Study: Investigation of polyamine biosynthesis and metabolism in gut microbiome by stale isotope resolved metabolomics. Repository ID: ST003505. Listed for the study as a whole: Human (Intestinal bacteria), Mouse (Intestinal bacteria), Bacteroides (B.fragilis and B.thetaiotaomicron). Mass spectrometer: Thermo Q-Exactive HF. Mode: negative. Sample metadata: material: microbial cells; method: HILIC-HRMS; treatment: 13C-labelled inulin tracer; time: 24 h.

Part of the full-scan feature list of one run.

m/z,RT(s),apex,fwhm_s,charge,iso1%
61.986,913,2.2e6,4,-,-
65.012,913,1.1e6,4,-,-
59.012,913,6.3e5,5,-,-
167.994,915,1.4e6,19,-,-
248.861,915,5.8e5,7,-,-
93.032,915,4.8e5,2,-,-
80.963,916,5.0e5,2,-,-
68.994,916,1.2e6,3,-,-
144.907,916,8.4e5,2,-,-
114.931,916,2.8e6,5,-,-
93.032,918,6.3e5,3,-,-
111.927,918,3.9e5,5,-,-
68.994,919,1.3e6,5,-,-
114.931,919,4.3e6,3,-,-
210.912,920,2.2e6,9,-,-
80.963,920,1.6e6,2,-,-
324.856,920,1.4e6,8,-,-
114.931,921,4.0e6,2,-,-
115.074,921,1.2e6,2,-,-
91.020,922,4.8e6,10,-,-
144.907,922,2.6e6,8,-,-
101.058,922,2.5e6,6,-,-
80.963,922,2.5e6,6,-,-
61.986,922,2.3e6,8,-,-
68.994,922,1.8e6,1,-,-
61.994,922,1.8e6,8,-,-
65.012,922,1.4e6,9,-,-
113.934,922,1.0e6,10,-,-
93.032,922,8.1e5,8,-,-
111.927,922,7.6e5,10,-,-
121.027,922,7.5e5,8,-,-
84.007,922,7.4e5,4,-,-
59.012,922,7.4e5,1,-,-
79.955,922,4.5e5,6,-,-
226.879,923,2.9e6,10,-,-
228.875,923,5.3e5,9,-,-
271.937,923,4.4e5,10,-,-
101.058,924,1.5e6,2,-,-
62.995,924,1.0e6,1,-,-
61.995,925,1.1e6,1,-,-
62.995,925,9.2e5,1,-,-
59.012,925,6.1e5,4,-,-
61.003,926,8.0e5,2,-,-
60.978,926,9.4e5,3,-,-
84.007,926,6.0e5,4,-,-
79.955,926,3.7e5,5,-,-
61.995,927,1.2e6,1,-,-
114.931,928,2.4e6,1,-,-
101.058,928,2.3e6,6,-,-
115.074,928,1.6e6,1,-,-
87.043,928,8.1e5,10,-,-
88.986,928,6.6e5,13,-,-
94.978,928,4.8e5,9,-,-
91.020,928,5.3e6,2,-,-
68.994,928,1.9e6,8,-,-
96.967,928,1.2e6,6,-,-
59.012,928,6.9e5,3,1,7
114.931,929,1.8e6,3,-,-
96.967,929,1.0e6,3,-,-
59.012,929,5.9e5,2,-,-
248.861,930,6.1e5,11,-,-
91.020,932,3.6e6,6,-,-
68.994,932,1.2e6,2,-,-
59.012,932,5.9e5,2,-,-
59.012,933,5.3e5,3,-,-
65.012,934,1.0e6,3,-,-
61.995,934,8.9e5,1,-,-
65.012,936,1.4e6,2,-,-
93.032,936,5.8e5,2,-,-
61.986,937,3.0e6,16,-,-
68.994,937,1.4e6,3,-,-
59.012,937,6.0e5,3,-,-
167.994,938,1.6e6,19,-,-
121.027,938,7.5e5,11,-,-
143.105,938,6.3e5,29,-,-
59.012,938,5.3e5,1,-,-
91.020,939,4.0e6,5,-,-
61.994,939,1.6e6,3,-,-
115.074,939,1.3e6,9,-,-
68.994,941,1.2e6,2,-,-
93.032,942,5.1e5,4,-,-
143.105,942,4.8e5,4,-,-
65.012,943,1.0e6,5,-,-
96.967,943,7.8e5,2,-,-
59.012,945,5.7e5,2,-,-
101.058,945,1.6e6,5,-,-
131.080,946,4.1e5,16,1,4
91.020,946,3.2e6,1,-,-
165.038,946,1.0e6,5,-,-
101.058,948,1.5e6,1,-,-
59.012,948,4.6e5,5,-,-
91.020,948,3.1e6,2,-,-
167.994,948,1.1e6,3,-,-
115.074,950,1.3e6,5,-,-
93.032,950,5.0e5,5,-,-
165.038,950,1.2e6,3,-,-
65.012,950,9.8e5,3,1,6
173.102,951,4.0e6,18,1,8
101.058,951,2.6e6,3,-,-
61.986,951,3.5e6,10,-,-
